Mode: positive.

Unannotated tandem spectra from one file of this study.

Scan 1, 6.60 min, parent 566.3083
104.1069 999
184.0736 643
566.3088 858

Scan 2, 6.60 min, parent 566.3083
92.0291 658
104.1067 999
184.0732 706
566.3033 750

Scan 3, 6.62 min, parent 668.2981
254.2113 61
668.2980 999

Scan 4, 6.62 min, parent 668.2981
92.0301 575
363.0604 839
381.0688 999

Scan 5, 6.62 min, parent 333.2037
92.0260 999
333.2029 738

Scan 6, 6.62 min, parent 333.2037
333.2039 999

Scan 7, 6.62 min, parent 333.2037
333.2026 999

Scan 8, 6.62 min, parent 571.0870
571.0862 999

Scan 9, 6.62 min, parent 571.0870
92.0289 601
313.0349 621
331.0453 999
571.0829 706

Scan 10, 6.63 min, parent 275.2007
275.2008 999

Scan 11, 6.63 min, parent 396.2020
396.2021 999

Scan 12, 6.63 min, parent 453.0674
293.2114 553
294.2147 131
312.1963 228
313.1989 52
315.1957 101
317.1020 219
319.1897 61
363.1806 272
364.1843 56
365.1792 362
366.1830 75
398.2183 188
400.2169 145
453.0674 999

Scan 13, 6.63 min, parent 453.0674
74.0969 148
92.0265 139
117.0334 51
135.0440 101
145.0283 94
163.0390 999
164.0423 77
213.0072 108
237.0073 72
331.1910 66
345.0283 65
363.0392 94
375.1799 111
414.0610 223

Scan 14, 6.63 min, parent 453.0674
74.0969 73
135.0440 83
145.0284 130
163.0390 999
164.0427 74
213.0077 103
237.0075 57
363.0377 91
414.0592 160

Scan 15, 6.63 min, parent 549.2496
403.2016 442
549.2496 999

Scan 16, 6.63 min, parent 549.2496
92.0277 999
174.0913 490
376.1639 664
549.2462 457

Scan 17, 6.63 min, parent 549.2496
174.0914 775
376.1648 855
549.2480 999

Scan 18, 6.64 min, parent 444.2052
408.1438 171
427.1794 999
428.1829 245
444.2055 739

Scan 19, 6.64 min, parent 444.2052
199.1120 447
227.1062 999
245.1177 478
325.1112 496

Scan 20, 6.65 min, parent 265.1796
265.1797 999

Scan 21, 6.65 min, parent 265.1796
55.9350 72
57.0705 51
61.0113 54
62.0190 999
71.9298 108
72.9376 49
85.0649 74
90.9478 67
105.9167 35
134.9193 37
151.9586 134
152.9298 43
161.9429 93
179.9535 231
196.9559 51
200.9510 46
223.9431 681
241.9538 186

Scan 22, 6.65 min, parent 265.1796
55.9351 73
61.0112 66
62.0190 999
71.9298 99
72.9375 56
90.9479 65
118.9248 37
136.9352 44
151.9588 100
152.9297 33
154.9468 35
161.9429 59
178.9458 34
179.9534 158
196.9558 45
200.9521 41
223.9432 502
241.9537 140

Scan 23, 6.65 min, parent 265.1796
55.9351 62
57.0705 71
61.0113 85
62.0191 999
71.9298 120
72.9375 58
85.0652 88
90.9478 74
105.9171 42
118.9247 40
134.9195 52
151.9588 110
154.9465 41
161.9429 73
179.9538 191
200.9523 38
223.9432 670
241.9540 145

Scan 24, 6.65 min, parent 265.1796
55.9352 78
57.0707 119
61.0115 78
62.0193 999
71.9300 97
72.9377 40
85.0653 141
90.9479 73
118.9250 43
134.9198 47
151.9592 109
161.9434 81
178.9466 36
179.9539 190
196.9565 54
200.9529 45
223.9439 594
241.9545 167

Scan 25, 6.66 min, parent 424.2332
79.0218 181
92.0288 201
424.2321 999

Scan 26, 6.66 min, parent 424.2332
92.0289 204
424.2327 999

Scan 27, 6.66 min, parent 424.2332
79.0216 323
92.0311 285
383.1821 466
424.2315 999

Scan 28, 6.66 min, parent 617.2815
609.2911 23
610.2927 30
613.2871 29
617.2816 999

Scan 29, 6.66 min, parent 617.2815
109.1009 343
219.0175 309
237.0264 507
261.0284 471
279.0379 999
321.0492 817

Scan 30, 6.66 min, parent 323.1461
323.1461 999

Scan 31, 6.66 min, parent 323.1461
92.0270 165
184.9766 82
323.1457 999

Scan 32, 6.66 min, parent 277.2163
271.1306 232
277.2166 999

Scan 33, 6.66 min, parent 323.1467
184.9774 113
323.1471 999

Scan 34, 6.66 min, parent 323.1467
323.1467 999

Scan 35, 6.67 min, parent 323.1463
92.0269 165
184.9765 132
323.1458 999

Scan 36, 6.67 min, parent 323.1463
184.9771 240
323.1465 999

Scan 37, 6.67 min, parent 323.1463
323.1451 999

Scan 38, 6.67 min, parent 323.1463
184.9768 522
323.1457 999

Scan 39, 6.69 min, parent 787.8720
601.0970 178
787.8725 999

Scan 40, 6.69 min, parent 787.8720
119.0485 127
147.0441 999
148.0470 103
204.1017 243
275.1757 164
641.3320 68
714.3458 76

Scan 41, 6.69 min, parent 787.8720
147.0439 999
204.1017 428

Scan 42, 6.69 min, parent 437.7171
434.2162 884
435.2177 147
437.7179 999

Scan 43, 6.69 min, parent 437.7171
219.0184 520
237.0285 457
279.0396 999

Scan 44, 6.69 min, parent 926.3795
434.2162 267
437.7179 302
456.2114 425
457.2137 83
495.2188 390
496.2192 93
812.4814 999
813.4834 521
814.4908 148
814.9296 60
817.4366 556
818.4404 258
819.4442 91
889.3937 133
890.3983 139
891.4052 46
917.4335 47
926.3812 268

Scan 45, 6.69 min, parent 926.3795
191.9537 860
204.9618 999
275.9926 760

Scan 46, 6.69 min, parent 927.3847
434.2162 267
437.7179 302
441.3366 97
456.2114 425
457.2137 83
495.2188 390
496.2192 93
812.4814 999
813.4834 521
814.4908 148
814.9296 60
817.4366 556
818.4404 258
819.4442 91
889.3937 133
890.3983 139
917.4335 47
927.3870 267

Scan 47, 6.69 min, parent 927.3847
234.9904 999
276.9994 967
927.3889 966

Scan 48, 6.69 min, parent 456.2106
456.2114 999

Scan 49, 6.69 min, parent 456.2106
92.0267 650
95.0857 270
219.0185 329
237.0279 557
261.0283 331
279.0396 999
287.2014 261
293.0550 299
339.0424 367
434.2144 419
434.7170 272

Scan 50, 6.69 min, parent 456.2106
92.0280 465
219.0177 461
237.0285 415
261.0281 330
279.0377 999
321.0513 298
339.0434 273
434.2139 466

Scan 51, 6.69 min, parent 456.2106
237.0287 591
279.0400 999
434.2153 581

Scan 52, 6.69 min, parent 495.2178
434.2162 684
435.2177 114
441.3366 249
442.3394 72
495.2188 999

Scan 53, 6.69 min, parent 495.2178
79.0219 132
81.0706 110
95.0859 165
219.0177 213
237.0286 385
241.1956 132
261.0288 275
273.1862 160
275.0446 107
279.0399 763
287.2020 159
293.0549 370
321.0504 110
339.0427 348
353.0579 96
395.2086 133
434.2170 999
434.7168 340

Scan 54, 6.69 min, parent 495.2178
92.0256 240
219.0178 358
279.0383 811
339.0442 310
434.2168 999
434.7184 526

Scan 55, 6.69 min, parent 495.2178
95.0857 296
219.0169 500
237.0279 418
261.0287 423
279.0389 999
287.1987 382
293.0545 437
339.0416 484
434.2148 736
434.7170 452

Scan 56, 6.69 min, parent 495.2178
434.2148 999

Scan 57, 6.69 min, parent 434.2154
434.2162 999

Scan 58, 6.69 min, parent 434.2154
92.0260 999
92.0322 382

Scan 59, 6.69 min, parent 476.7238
263.1280 254
350.1449 380
351.1116 160
436.2362 514
436.7377 240
445.2009 87
445.7035 252
446.2053 202
446.7012 192
447.2045 130
473.2235 999
473.7255 532
474.2259 256
474.7253 93
476.7247 560

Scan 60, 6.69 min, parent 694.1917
694.1923 999

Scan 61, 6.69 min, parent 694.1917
579.1274 999

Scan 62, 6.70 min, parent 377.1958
315.0869 999
316.0902 189

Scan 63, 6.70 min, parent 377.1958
92.0268 999
245.1159 885
277.1443 944

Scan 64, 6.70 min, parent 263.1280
263.1280 999

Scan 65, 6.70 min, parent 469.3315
469.3315 999

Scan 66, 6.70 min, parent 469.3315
92.0267 999
469.3300 979

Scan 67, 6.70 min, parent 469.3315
92.0298 834
469.3282 999

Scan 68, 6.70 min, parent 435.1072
435.1068 999

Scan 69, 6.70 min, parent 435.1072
135.0439 240
435.1066 999

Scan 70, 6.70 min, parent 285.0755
285.0754 999

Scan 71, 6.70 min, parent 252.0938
79.0216 999

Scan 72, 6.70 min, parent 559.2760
81.0702 405
92.0281 418
95.0857 388
109.1012 471
237.0287 350
261.0294 291
279.0385 999
321.0504 307
347.0907 369
393.0709 585
453.0921 692
460.2410 400
559.2781 896

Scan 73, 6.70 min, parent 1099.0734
249.0277 266
279.0381 500
291.0385 236
335.0942 431
393.0699 405
407.3669 415
453.0901 331
661.3979 295
789.4750 272
805.4398 543
806.4412 262
823.4532 244
937.4835 371
938.4838 232
942.5193 600
943.0204 789
943.5208 419
1099.0720 999

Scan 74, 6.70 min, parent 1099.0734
249.0276 353
279.0383 603
335.0942 604
393.0696 457
407.3664 414
453.0913 421
661.3952 340
786.4682 265
789.4711 281
793.4413 263
805.4388 768
806.4422 327
823.4526 279
937.4836 552
942.5194 745
943.0197 999
943.5200 448
1099.0730 947
